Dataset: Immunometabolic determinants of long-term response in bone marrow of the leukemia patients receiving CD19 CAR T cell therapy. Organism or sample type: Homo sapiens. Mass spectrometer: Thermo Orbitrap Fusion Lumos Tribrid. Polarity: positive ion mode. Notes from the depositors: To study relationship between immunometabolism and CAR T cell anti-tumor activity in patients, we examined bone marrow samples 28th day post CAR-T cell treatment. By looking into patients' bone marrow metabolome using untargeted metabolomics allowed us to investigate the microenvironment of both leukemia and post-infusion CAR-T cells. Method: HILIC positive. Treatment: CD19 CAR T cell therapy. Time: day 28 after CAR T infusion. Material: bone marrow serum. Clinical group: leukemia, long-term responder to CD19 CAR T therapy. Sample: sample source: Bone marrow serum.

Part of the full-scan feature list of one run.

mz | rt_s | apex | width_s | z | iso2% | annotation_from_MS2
675.5431 | 68 | 2.9e6 | 4 | 1 | - | C37H75N2O6P [M+H]+
178.2887 | 69 | 6.1e6 | 3 | - | - |
426.3579 | 69 | 5.2e6 | 4 | 1 | - | C25H48NO4+
235.1701 | 69 | 1.7e7 | 7 | - | - |
263.1503 | 69 | 4.1e6 | 6 | - | - | C13H19N4O2+
400.3420 | 69 | 3.0e6 | 5 | - | - | C23H46NO4+
424.3422 | 69 | 2.2e6 | 3 | - | - | C25H46NO4+
74.0600 | 70 | 5.7e6 | 7 | - | - |
568.3392 | 71 | 3.3e6 | 5 | 1 | - | LPC 22:6, C30H50NO7P [M+H]+
524.3708 | 72 | 3.2e7 | 5 | 1 | 5 | LPC 18:0, C26H54NO7P [M+H]+
100.0756 | 72 | 5.8e6 | 2 | - | - |
127.0946 | 72 | 5.7e6 | 6 | - | - |
298.0856 | 72 | 2.5e6 | 5 | - | - |
522.3550 | 72 | 1.2e7 | 3 | 1 | - | LPC 18:1, C26H52NO7P [M+H]+
520.3395 | 72 | 5.2e6 | 3 | 1 | - | LPC 18:2, C26H50NO7P [M+H]+
544.3396 | 72 | 4.2e6 | 4 | 1 | - |
496.3395 | 73 | 1.9e7 | 3 | 1 | 4 | LPC 16:0, C24H50NO7P [M+H]+
74.0600 | 73 | 6.7e6 | 2 | - | - |
83.0603 | 74 | 2.5e6 | 5 | - | - |
316.2119 | 74 | 2.2e6 | 6 | - | - | C16H30NO5+
122.0964 | 74 | 5.2e6 | 5 | - | - | C8H12N+
100.0757 | 75 | 1.2e7 | 8 | - | - |
124.0869 | 77 | 8.8e6 | 2 | - | - | C6H10N3+
299.1392 | 78 | 9.6e7 | 4 | 1 | 2 |
585.2702 | 78 | 4.4e7 | 4 | 1 | 8 |
137.0709 | 78 | 9.0e6 | 11 | 1 | - | C7H9N2O+
581.2393 | 78 | 5.9e6 | 3 | 1 | 13 |
83.0603 | 78 | 2.3e6 | 5 | - | - | C4H7N2+
283.1078 | 78 | 1.3e7 | 3 | 1 | - | C16H15N2O3+
295.1080 | 78 | 2.2e6 | 3 | 1 | - |
584.2627 | 79 | 9.3e6 | 5 | - | - |
83.0603 | 80 | 2.4e6 | 3 | - | - | C4H7N2+
296.0701 | 81 | 6.1e7 | 3 | 1 | 4 | Acetyl-sulfamethoxazole, C12H13N3O4S [M+H]+
281.2475 | 81 | 9.8e6 | 5 | 1 | - | C18H33O2+
299.2582 | 81 | 8.0e6 | 4 | 1 | - |
595.4931 | 81 | 3.2e6 | 4 | 1 | - |
575.4667 | 81 | 2.6e6 | 6 | 1 | - | C36H63O5+
559.4720 | 81 | 2.5e6 | 5 | 1 | - |
253.2526 | 81 | 2.4e6 | 5 | 1 | - | C17H33O+
612.5194 | 81 | 2.1e6 | 4 | 1 | - |
435.3468 | 81 | 2.1e6 | 4 | 1 | - |
317.2687 | 81 | 2.0e6 | 4 | 1 | - |
279.2319 | 81 | 1.3e7 | 4 | 1 | 2 | C18H31O2+
469.3886 | 81 | 1.0e7 | 3 | 1 | - | C28H53O5+
577.4822 | 81 | 5.8e6 | 5 | 1 | - | C36H65O5+
263.2371 | 81 | 4.1e6 | 6 | 1 | - | C18H31O+
467.3729 | 81 | 3.1e6 | 3 | 1 | - | C28H51O5+
433.3677 | 81 | 3.0e6 | 3 | 1 | - | C28H49O3+
297.2426 | 81 | 2.9e6 | 4 | 1 | - |
579.4968 | 81 | 2.0e6 | 5 | 1 | - |
258.0908 | 82 | 6.1e6 | 5 | 1 | 7 | C10H16N3O3S+
251.2006 | 82 | 3.7e6 | 3 | 1 | - | C16H27O2+
277.2162 | 82 | 2.2e6 | 7 | 1 | - |
447.3469 | 82 | 1.9e6 | 6 | 1 | - |
118.0651 | 82 | 1.9e6 | 7 | - | - |
465.3572 | 82 | 2.5e6 | 4 | 1 | - | C28H49O5+
519.4039 | 82 | 2.3e6 | 7 | - | - |
405.3728 | 82 | 2.1e6 | 6 | 1 | - |
122.0964 | 83 | 7.5e6 | 13 | - | - | C8H12N+
391.3571 | 83 | 1.9e6 | 7 | - | - |
521.4196 | 84 | 1.2e7 | 4 | 1 | - |
539.4302 | 84 | 2.7e6 | 4 | 1 | - | C32H59O6+
503.4093 | 84 | 2.6e6 | 5 | 1 | - |
83.0603 | 84 | 2.5e6 | 8 | - | - | C4H7N2+
130.0651 | 85 | 2.2e6 | 29 | - | - | C9H8N+
98.0964 | 85 | 2.1e6 | 17 | - | - | C6H12N+
328.2330 | 85 | 1.9e6 | 3 | 1 | - |
581.2390 | 86 | 2.9e6 | 3 | 1 | - |
300.1014 | 86 | 4.0e7 | 2 | 1 | 3 | C12H18N3O4S+
285.1234 | 86 | 7.8e6 | 3 | 1 | - |
372.2591 | 86 | 1.9e6 | 2 | - | - |
175.0866 | 87 | 5.7e6 | 3 | 1 | - | C10H11N2O+
336.1154 | 87 | 2.6e6 | 2 | 1 | - |
126.0913 | 87 | 1.9e8 | 3 | 1 | - | C7H12NO+
171.1128 | 87 | 5.2e7 | 3 | 1 | - | Levetiracetam, C8H14N2O2 [M+H]+
154.0862 | 87 | 4.3e7 | 3 | 1 | - | C8H12NO2+
98.0964 | 87 | 5.2e6 | 3 | 1 | - | C6H12N+
340.0719 | 88 | 2.6e6 | 3 | 1 | - |
193.0947 | 88 | 2.4e6 | 3 | - | - |
216.0689 | 89 | 2.3e6 | 3 | - | - | C9H14NO3S+
100.0757 | 90 | 9.1e7 | 2 | 1 | - |
123.0553 | 90 | 2.5e6 | 3 | - | - | Nicotinamide, C6H6N2O [M+H]+
226.1804 | 90 | 1.8e6 | 8 | 1 | - | C13H24NO2+
125.1073 | 91 | 5.4e6 | 3 | 1 | - | C7H13N2+
122.0964 | 91 | 4.6e6 | 6 | - | - | C8H12N+
83.0603 | 91 | 2.0e6 | 2 | - | - |
126.0913 | 94 | 8.0e6 | 7 | - | - | C7H12NO+
74.0964 | 94 | 2.0e6 | 4 | - | - |
583.2542 | 94 | 1.9e6 | 6 | - | - |
123.0553 | 95 | 1.4e7 | 5 | 1 | - | Nicotinamide, C6H6N2O [M+H]+
145.0760 | 95 | 3.5e6 | 4 | 1 | - | C9H9N2+
122.0964 | 96 | 3.6e6 | 2 | - | - | C8H12N+
74.0964 | 98 | 2.2e6 | 6 | - | - |
701.5585 | 98 | 2.1e6 | 21 | - | - | C39H78N2O6P+
83.0603 | 99 | 2.4e6 | 9 | 1 | - |
125.1073 | 99 | 3.9e6 | 8 | 1 | - | C7H13N2+
218.0925 | 100 | 7.4e6 | 12 | - | - | C11H12N3O2+
185.1285 | 101 | 3.5e6 | 6 | 1 | - | C9H17N2O2+
122.0964 | 103 | 4.0e6 | 6 | - | - | C8H12N+
74.0964 | 104 | 2.0e6 | 3 | - | - |
83.0603 | 105 | 1.9e6 | 5 | - | - |
207.1492 | 105 | 1.8e6 | 16 | - | - | C12H19N2O+
122.0964 | 107 | 4.8e6 | 8 | - | - | C8H12N+
312.0650 | 107 | 3.0e6 | 7 | - | - |
291.1454 | 109 | 4.1e8 | 22 | 1 | 1 |
83.0603 | 112 | 1.9e6 | 10 | - | - |
122.0964 | 113 | 5.0e6 | 5 | - | - | C8H12N+
125.1073 | 114 | 2.1e6 | 3 | - | - | C7H13N2+
74.0964 | 115 | 2.4e6 | 7 | - | - |
130.0651 | 117 | 2.2e6 | 17 | - | - |
122.0964 | 117 | 5.1e6 | 8 | - | - | C8H12N+
74.0964 | 117 | 2.2e6 | 8 | - | - |
221.0922 | 121 | 7.2e6 | 27 | - | - | C11H13N2O3+
300.1344 | 122 | 3.0e6 | 29 | 1 | - | C16H18N3O3+
210.9931 | 122 | 2.7e6 | 78 | - | - |
122.0964 | 126 | 5.1e6 | 4 | - | - | C8H12N+
252.0197 | 127 | 5.2e6 | 78 | - | - |
122.0963 | 129 | 5.0e6 | 2 | - | - | C8H12N+
251.1755 | 131 | 2.4e6 | 12 | 1 | - | Lidocaine-N-Oxide, C14H22N2O2 [M+H]+
269.0994 | 133 | 2.5e6 | 58 | - | - | C17H17OS+
307.1402 | 134 | 3.8e6 | 14 | - | - | C14H19N4O4+
74.0964 | 134 | 2.5e6 | 10 | - | - |
83.0603 | 134 | 2.2e6 | 4 | 1 | - |
122.0964 | 136 | 5.6e6 | 13 | - | - | C8H12N+
125.1073 | 136 | 3.5e6 | 29 | - | - | C7H13N2+
74.0964 | 138 | 2.4e6 | 2 | - | - |
122.0964 | 140 | 5.1e6 | 3 | - | - | C8H12N+
145.0760 | 143 | 4.9e6 | 29 | 1 | - |
218.0925 | 143 | 1.6e7 | 29 | 1 | 1 | C11H12N3O2+
74.0964 | 145 | 2.6e6 | 7 | - | - |
146.0600 | 145 | 2.1e6 | 41 | - | - | C9H8NO+
122.0964 | 147 | 5.7e6 | 12 | - | - | C8H12N+
758.5688 | 148 | 5.4e6 | 15 | - | - | C42H81NO8P+
125.1073 | 148 | 3.4e6 | 34 | - | - | C7H13N2+
532.2514 | 148 | 2.3e6 | 115 | - | - |
102.1277 | 148 | 1.9e6 | 20 | - | - |
74.0964 | 150 | 2.7e6 | 6 | - | - |
264.1595 | 151 | 6.2e7 | 85 | 1 | 2 | C15H22NO3+
83.0603 | 152 | 2.3e6 | 20 | - | - |
74.0964 | 158 | 2.6e6 | 12 | - | - |
122.0964 | 160 | 4.9e6 | 5 | - | - | C8H12N+
122.0964 | 164 | 5.0e6 | 4 | - | - | C8H12N+
83.0603 | 168 | 1.9e6 | 4 | - | - |
74.0964 | 172 | 2.6e6 | 6 | - | - |
122.0965 | 174 | 5.0e6 | 3 | - | - | C8H12N+
83.0603 | 175 | 2.1e6 | 7 | - | - |
122.0964 | 178 | 5.6e6 | 4 | - | - | C8H12N+
782.5688 | 179 | 2.2e7 | 16 | 1 | - |
74.0964 | 179 | 2.8e6 | 6 | - | - |
102.1277 | 179 | 2.1e6 | 6 | - | - | C6H16N+
125.1073 | 180 | 2.4e6 | 3 | - | - | C7H13N2+
122.0964 | 180 | 5.2e6 | 3 | - | - | C8H12N+
780.5536 | 182 | 1.1e7 | 14 | 1 | - | C44H78NO8P [M+H]+
74.0964 | 182 | 3.2e6 | 5 | - | - |
83.0603 | 182 | 2.1e6 | 5 | - | - |
125.1073 | 183 | 2.5e6 | 3 | - | - | C7H13N2+
83.0603 | 185 | 2.0e6 | 4 | - | - |
786.5996 | 186 | 1.2e7 | 15 | 1 | 20 | PC 36:2, C44H84NO8P [M+H]+
784.5831 | 186 | 9.7e6 | 18 | 1 | - |
122.0966 | 186 | 5.5e6 | 3 | - | - | C8H12N+
125.1073 | 187 | 2.6e6 | 5 | - | - | C7H13N2+
74.0964 | 187 | 3.2e6 | 5 | - | - |
102.1277 | 187 | 2.4e6 | 9 | - | - | C6H16N+
83.0603 | 190 | 2.0e6 | 4 | - | - |
762.5908 | 190 | 2.6e6 | 20 | 1 | - |
760.5827 | 192 | 2.3e7 | 17 | 1 | - | PC 34:1, C42H82NO8P [M+H]+
122.0964 | 192 | 5.7e6 | 20 | - | - | C8H12N+
102.1277 | 192 | 2.7e6 | 18 | - | - | C6H16N+
125.1073 | 193 | 2.6e6 | 5 | - | - | C7H13N2+
83.0603 | 194 | 2.1e6 | 5 | - | - |
758.5692 | 195 | 5.4e7 | 16 | 1 | - | PC 34:2, C42H80NO8P [M+H]+
125.1073 | 195 | 2.8e6 | 13 | - | - | C7H13N2+
83.0603 | 197 | 2.1e6 | 5 | - | - |
732.5536 | 201 | 3.3e6 | 17 | 1 | - |
83.0603 | 205 | 2.3e6 | 6 | - | - |
122.0964 | 206 | 5.3e6 | 9 | - | - | C8H12N+
399.2507 | 206 | 2.2e6 | 236 | - | - | C18H39O7P [M+H]+
83.0603 | 210 | 2.4e6 | 4 | - | - |
124.0869 | 210 | 2.1e6 | 48 | - | - |
278.1387 | 210 | 2.5e6 | 181 | - | - | C15H20NO4+
83.0603 | 213 | 2.2e6 | 11 | - | - |
74.0964 | 215 | 3.9e6 | 12 | - | - |
102.1277 | 215 | 2.6e6 | 12 | - | - | C6H16N+
102.1277 | 219 | 2.9e6 | 17 | - | - | C6H16N+
114.0661 | 220 | 2.0e6 | 3 | - | - |
122.0964 | 223 | 5.3e6 | 8 | - | - | C8H12N+
114.0661 | 223 | 4.2e6 | 3 | - | - |
210.9931 | 227 | 2.7e6 | 43 | - | - |
125.1073 | 227 | 3.0e6 | 16 | - | - | C7H13N2+
83.0603 | 228 | 2.2e6 | 19 | - | - |
114.0662 | 233 | 4.3e7 | 3 | - | - | C4H8N3O+
122.0964 | 236 | 4.6e6 | 2 | - | - | C8H12N+
74.0964 | 237 | 4.6e6 | 17 | - | - |
114.0662 | 238 | 2.3e8 | 5 | - | - | C4H8N3O+
122.0963 | 238 | 5.0e6 | 12 | - | - | C8H12N+
74.0964 | 242 | 4.5e6 | 3 | - | - |
102.1277 | 242 | 2.4e6 | 13 | 1 | - | C6H16N+
83.0603 | 242 | 1.9e6 | 5 | - | - |
136.0481 | 244 | 2.3e6 | 9 | - | - |
125.1073 | 245 | 2.6e6 | 8 | - | - | C7H13N2+
137.0457 | 245 | 3.6e6 | 3 | - | - |
114.0663 | 254 | 5.1e8 | 2 | 1 | - | C4H8N3O+
125.1073 | 254 | 2.5e6 | 11 | - | - | C7H13N2+
227.1252 | 255 | 3.7e7 | 20 | 1 | - |
136.0481 | 255 | 2.7e6 | 16 | - | - |
114.0662 | 256 | 5.4e8 | 7 | 1 | - | C4H8N3O+
122.0963 | 256 | 4.5e6 | 11 | - | - | C8H12N+
115.0629 | 257 | 6.2e6 | 21 | - | - |
250.1048 | 261 | 4.4e6 | 13 | 1 | - |
83.0603 | 262 | 2.1e6 | 10 | - | - |
202.1801 | 263 | 7.2e6 | 13 | 1 | - | 4-Hydroxy-1-(2-hydroxyethyl)-2,2,6,6-tetramethylpiperidine, C11H23NO2 [M+H]+
122.0964 | 263 | 4.8e6 | 5 | - | - | C8H12N+
138.0427 | 263 | 2.2e6 | 7 | - | - |
111.0553 | 263 | 1.9e6 | 7 | - | - | C5H7N2O+
138.0427 | 266 | 2.2e6 | 6 | 1 | - |
137.0458 | 266 | 1.6e8 | 13 | 1 | - |
122.0964 | 266 | 4.7e6 | 3 | - | - | C8H12N+
306.0053 | 266 | 2.3e6 | 11 | - | - |
273.0844 | 266 | 2.2e6 | 9 | 1 | - | C10H9N8O2+
159.0277 | 267 | 2.5e6 | 11 | 1 | - |
83.0603 | 271 | 2.4e6 | 9 | - | - |
122.0964 | 271 | 4.5e6 | 19 | - | - | C8H12N+
83.0603 | 272 | 2.1e6 | 3 | - | - |
83.0603 | 278 | 2.2e6 | 4 | - | - |
125.1073 | 279 | 3.4e6 | 26 | - | - | C7H13N2+
108.0556 | 279 | 2.4e6 | 6 | - | - | C5H6N3+
108.0556 | 287 | 2.8e6 | 6 | - | - | C5H6N3+
83.0603 | 288 | 2.6e6 | 12 | 1 | - |
83.0603 | 292 | 2.6e6 | 6 | - | - |
108.0556 | 293 | 3.0e6 | 7 | - | - | C5H6N3+
108.0556 | 296 | 3.0e6 | 4 | - | - | C5H6N3+
524.3707 | 300 | 1.9e7 | 45 | - | - | LPC 18:0, C26H54NO7P [M+H]+
83.0603 | 300 | 2.5e6 | 6 | - | - |
525.3741 | 302 | 5.4e6 | 44 | 1 | - |
108.0556 | 303 | 3.1e6 | 5 | - | - | C5H6N3+
83.0604 | 303 | 2.2e6 | 5 | - | - |
544.3394 | 304 | 3.7e6 | 43 | - | - |
522.3550 | 305 | 1.5e7 | 45 | - | - | LPC 18:1, C26H52NO7P [M+H]+
428.3731 | 305 | 2.8e6 | 5 | 1 | - |
166.0723 | 306 | 3.2e6 | 11 | 1 | - | C6H8N5O+
426.3579 | 307 | 1.6e7 | 5 | 1 | - | C25H48NO4+
74.0964 | 307 | 1.2e7 | 36 | 1 | - |
523.3585 | 307 | 4.4e6 | 41 | - | - |
125.1073 | 307 | 2.2e6 | 5 | - | - | C7H13N2+
424.3422 | 309 | 8.7e6 | 5 | 1 | - |
124.0869 | 310 | 6.0e6 | 19 | 1 | - | C6H10N3+
400.3420 | 310 | 1.6e7 | 4 | 1 | 3 | C23H46NO4+
398.3264 | 311 | 2.6e6 | 5 | 1 | - | CAR 16:1, C23H43NO4 [M+H]+
520.3395 | 312 | 2.3e7 | 31 | - | - | LPC 18:2, C26H50NO7P [M+H]+
125.1073 | 313 | 1.9e6 | 4 | - | - | C7H13N2+
496.3397 | 314 | 1.6e8 | 27 | 1 | 4 | LPC 16:0, C24H50NO7P [M+H]+
108.0556 | 314 | 2.5e6 | 8 | - | - | C5H6N3+
316.2483 | 314 | 8.6e6 | 5 | 1 | 2 | CAR 10:0, C17H33NO4 [M+H]+
494.3243 | 314 | 4.5e6 | 17 | 1 | - |
370.2951 | 315 | 8.2e6 | 3 | 1 | - | CAR 14:1, C21H39NO4 [M+H]+
729.5899 | 315 | 4.3e6 | 3 | 1 | - | C41H82N2O6P+
372.3106 | 315 | 3.4e6 | 3 | 1 | - |
703.5738 | 316 | 3.1e7 | 4 | 1 | 10 |
314.2328 | 316 | 6.6e6 | 5 | 1 | 2 | CAR 10:1, C17H31NO4 [M+H]+
701.5588 | 317 | 2.1e7 | 4 | 1 | - | C39H78N2O6P+
368.2794 | 317 | 5.2e6 | 4 | 1 | - | C21H38NO4+
482.3603 | 317 | 2.1e6 | 11 | 1 | - | C24H53NO6P+
689.5587 | 318 | 2.1e6 | 4 | 1 | 12 |
675.5429 | 318 | 7.0e6 | 3 | 1 | 9 | C37H75N2O6P [M+H]+
247.1666 | 319 | 5.9e6 | 22 | 1 | - |
468.3083 | 319 | 5.0e6 | 10 | 1 | - | LPC 14:0, C22H46NO7P [M+H]+
344.2794 | 319 | 5.8e6 | 4 | 1 | 3 |
342.2638 | 320 | 6.4e6 | 5 | 1 | - | C19H36NO4+
74.0964 | 320 | 2.5e6 | 4 | - | - |
111.0553 | 321 | 1.2e7 | 31 | 1 | - | C5H7N2O+
159.0764 | 321 | 6.0e6 | 12 | - | - |
174.1026 | 321 | 4.6e6 | 5 | 1 | - |
480.3447 | 322 | 1.3e7 | 4 | 1 | - | C24H51NO6P+
74.0964 | 322 | 3.2e6 | 2 | - | - |
184.0734 | 324 | 8.7e6 | 6 | 1 | - |
288.2171 | 325 | 5.6e6 | 5 | - | - |
316.2483 | 326 | 1.9e7 | 4 | 1 | 2 | CAR 10:0, C17H33NO4 [M+H]+
568.3395 | 326 | 1.6e7 | 3 | 1 | - | LPC 22:6, C30H50NO7P [M+H]+
570.3542 | 326 | 4.0e6 | 4 | 1 | - |
544.3395 | 326 | 3.2e7 | 3 | 1 | - |
524.3707 | 327 | 2.3e8 | 3 | 1 | 5 |
546.3541 | 327 | 1.0e7 | 3 | 1 | - |
582.4238 | 327 | 2.3e6 | 3 | 1 | - |
522.3552 | 327 | 1.5e8 | 3 | 1 | - |
314.2328 | 327 | 9.3e6 | 6 | 1 | - | CAR 10:1, C17H31NO4 [M+H]+
111.0552 | 327 | 7.0e6 | 3 | - | - | C5H7N2O+
542.3238 | 328 | 1.4e7 | 4 | 1 | - | C26H50NNaO7P+
510.3553 | 328 | 1.1e7 | 3 | 1 | - |
520.3397 | 328 | 1.8e8 | 3 | 1 | - |
578.3930 | 328 | 2.6e6 | 3 | - | - |
496.3400 | 329 | 1.2e9 | 3 | 1 | 5 | LPC 16:0, C24H50NO7P [M+H]+
74.0964 | 329 | 4.1e6 | 5 | - | - |
478.3292 | 329 | 3.8e6 | 3 | 1 | - | C24H49NO6P+
178.2909 | 329 | 3.2e6 | 4 | - | - |
104.1070 | 329 | 2.6e6 | 5 | - | - |
124.0841 | 329 | 2.5e6 | 3 | - | - |
508.3399 | 329 | 2.0e6 | 3 | - | - |
510.3916 | 329 | 1.9e6 | 2 | - | - | C26H57NO6P+
554.3929 | 330 | 1.3e7 | 3 | 1 | - |
518.3222 | 330 | 1.1e7 | 4 | 1 | - | LPC 16:0, C24H50NO7P [M+Na]+
508.3760 | 330 | 6.7e6 | 3 | 1 | - |
178.2871 | 330 | 3.6e6 | 3 | - | - |
494.3247 | 330 | 3.0e7 | 2 | 1 | - |
482.3244 | 331 | 1.0e7 | 3 | 1 | - |
482.3604 | 331 | 1.8e7 | 2 | 1 | 4 | LPC O-16:0, C24H52NO6P [M+H]+
111.0553 | 332 | 9.1e6 | 10 | 1 | - | C5H7N2O+
512.3343 | 332 | 4.0e6 | 7 | 1 | 5 |
468.3083 | 332 | 2.8e7 | 3 | 1 | 4 | LPC 14:0, C22H46NO7P [M+H]+
526.2924 | 333 | 1.0e7 | 2 | 1 | - | C27H45NO7P+
627.5343 | 333 | 3.1e6 | 2 | 1 | 13 |
502.2924 | 334 | 7.1e6 | 2 | 1 | - |
480.3081 | 334 | 6.3e6 | 2 | 1 | - | LPE 18:1, C23H46NO7P [M+H]+
500.2764 | 335 | 1.9e6 | 2 | 1 | - |
478.2926 | 335 | 1.1e7 | 2 | 1 | - | C23H45NO7P+
585.2705 | 335 | 3.2e6 | 4 | 1 | 9 |
310.2014 | 335 | 2.5e6 | 6 | 1 | - | C17H28NO4+
454.2928 | 336 | 1.7e7 | 2 | 1 | 4 | LPE 16:0, C21H44NO7P [M+H]+
288.2171 | 336 | 1.2e7 | 3 | 1 | 2 |
86.0964 | 338 | 7.3e6 | 3 | 1 | - | C5H12N+
512.3343 | 340 | 1.2e7 | 4 | 1 | 5 |
583.2547 | 340 | 3.6e6 | 3 | 1 | - |
86.0964 | 340 | 2.5e6 | 4 | - | - | C5H12N+
118.1226 | 341 | 2.9e6 | 14 | - | - | C6H16NO+
74.0964 | 342 | 1.0e7 | 18 | 1 | - |
286.2014 | 343 | 3.0e6 | 2 | 1 | - | C15H28NO4+
248.0754 | 343 | 1.9e6 | 5 | 1 | - |
226.0936 | 343 | 7.3e6 | 5 | 1 | - | C8H12N5O3+
152.0567 | 343 | 3.7e6 | 5 | 1 | - |
414.3004 | 345 | 5.9e6 | 2 | 1 | - | C26H40NO3+
247.1666 | 345 | 5.0e6 | 16 | 1 | - | C12H19N6+
450.3213 | 345 | 2.1e6 | 2 | 1 | - | Glycoursodeoxycholic acid, C26H43NO5 [M+H]+
432.3108 | 345 | 2.0e6 | 2 | 1 | - | C26H42NO4+
299.1392 | 347 | 3.1e6 | 3 | 1 | - | C17H19N2O3+
104.1070 | 348 | 4.7e8 | 4 | 1 | - |
105.1100 | 348 | 2.7e7 | 3 | 1 | - |
260.1857 | 350 | 6.2e6 | 2 | 1 | 2 | C13H26NO4+
118.1226 | 350 | 2.7e6 | 7 | - | - | C6H16NO+
74.0964 | 351 | 7.3e6 | 8 | - | - |
458.3476 | 351 | 2.7e6 | 3 | 1 | 4 | CAR 18:1;O2, C25H47NO6 [M+H]+
74.0964 | 359 | 2.6e6 | 2 | - | - |
104.1070 | 361 | 5.6e6 | 4 | - | - | Choline, C5H14NO [M]+
74.0964 | 361 | 2.1e6 | 4 | - | - |
254.0594 | 366 | 4.1e6 | 4 | 1 | 4 | C10H12N3O3S+
430.0914 | 366 | 3.5e6 | 4 | 1 | 3 |
265.1182 | 367 | 4.1e6 | 2 | 1 | - | C13H17N2O4+
254.0594 | 372 | 8.2e6 | 2 | 1 | 4 | C10H12N3O3S+
430.0913 | 372 | 7.7e6 | 2 | 1 | 3 |
265.1182 | 372 | 2.5e6 | 2 | 1 | - | C13H17N2O4+
452.0732 | 372 | 2.1e6 | 3 | 1 | - |
509.3345 | 372 | 8.4e6 | 2 | 1 | 4 | C24H50N2O7P+
265.1628 | 372 | 2.4e6 | 26 | - | - |
74.0964 | 373 | 2.0e6 | 23 | - | - |
118.1226 | 376 | 5.5e6 | 6 | 1 | - | C6H16NO+
232.1545 | 377 | 1.0e7 | 4 | 1 | 1 | C11H22NO4+
267.0587 | 379 | 3.4e6 | 3 | 1 | - |
245.0769 | 379 | 1.8e6 | 3 | 1 | - | C9H13N2O6+
103.0866 | 381 | 3.0e6 | 3 | 1 | - | C4H11N2O+
106.0862 | 381 | 2.5e6 | 3 | 1 | - | Diethanolamine, C4H11NO2 [M+H]+
265.1771 | 383 | 2.7e6 | 12 | 1 | - |
158.1176 | 387 | 3.8e6 | 4 | 1 | - |
137.0709 | 387 | 3.2e6 | 3 | 1 | - | 1-Methylnicotinamide, C7H9N2O [M]+
118.0863 | 388 | 3.8e6 | 10 | - | - |
104.0576 | 389 | 2.0e6 | 2 | - | - |
171.1127 | 390 | 1.4e7 | 5 | 1 | - |
167.0895 | 391 | 9.7e7 | 5 | 1 | - |
166.0864 | 391 | 8.9e7 | 5 | - | - | Phenylalanine, C9H11NO2 [M+H]+
436.0589 | 391 | 8.2e7 | 3 | 1 | 8 |
121.0841 | 391 | 4.5e7 | 5 | 1 | - |
120.0808 | 391 | 4.4e7 | 5 | - | - |
313.0602 | 391 | 3.6e7 | 4 | 1 | 4 |
356.1022 | 391 | 3.4e7 | 4 | 1 | 4 |
188.0706 | 391 | 1.2e7 | 5 | 1 | - |
205.0971 | 391 | 1.0e7 | 5 | 1 | - | Tryptophan, C11H12N2O2 [M+H]+
103.0542 | 391 | 5.5e6 | 5 | - | - |
104.0576 | 391 | 5.3e6 | 5 | 1 | - |
118.0651 | 391 | 3.6e6 | 5 | - | - |
126.0120 | 391 | 2.0e6 | 4 | 1 | - |
210.0205 | 392 | 5.4e6 | 4 | 1 | 5 |
209.0127 | 392 | 2.2e6 | 3 | - | - |
479.1519 | 395 | 4.1e6 | 3 | 1 | - |
159.1128 | 395 | 3.6e6 | 5 | 1 | - | C7H15N2O2+
167.1629 | 396 | 1.8e7 | 6 | 1 | - |
130.0863 | 396 | 1.7e7 | 7 | 1 | 2 | C6H12NO2+
474.1965 | 396 | 9.7e6 | 3 | 1 | 5 |
209.0920 | 396 | 7.5e6 | 3 | 1 | - | Kynurenine, C10H12N2O3 [M+H]+
588.2645 | 396 | 5.0e6 | 3 | 1 | 7 |
84.0808 | 396 | 3.7e6 | 4 | 1 | - |
192.0655 | 396 | 2.1e6 | 3 | 1 | - | C10H10NO3+
132.1019 | 396 | 5.9e7 | 5 | 1 | - | C6H14NO2+
86.0964 | 396 | 1.7e7 | 5 | 1 | - | C5H12N+
144.1019 | 396 | 4.9e6 | 4 | 1 | - |
133.1052 | 396 | 4.0e6 | 5 | 1 | - |
436.0589 | 397 | 4.6e7 | 4 | 1 | 8 |
313.0602 | 397 | 2.0e7 | 4 | 1 | 4 |
356.1022 | 397 | 1.9e7 | 4 | 1 | 1 |
210.0206 | 397 | 2.8e6 | 4 | 1 | - |
218.1388 | 398 | 2.3e7 | 3 | 1 | 1 |
84.0808 | 398 | 3.3e6 | 3 | - | - |
458.0409 | 399 | 2.7e6 | 14 | 1 | 8 |
118.0863 | 401 | 2.7e8 | 5 | 1 | - |
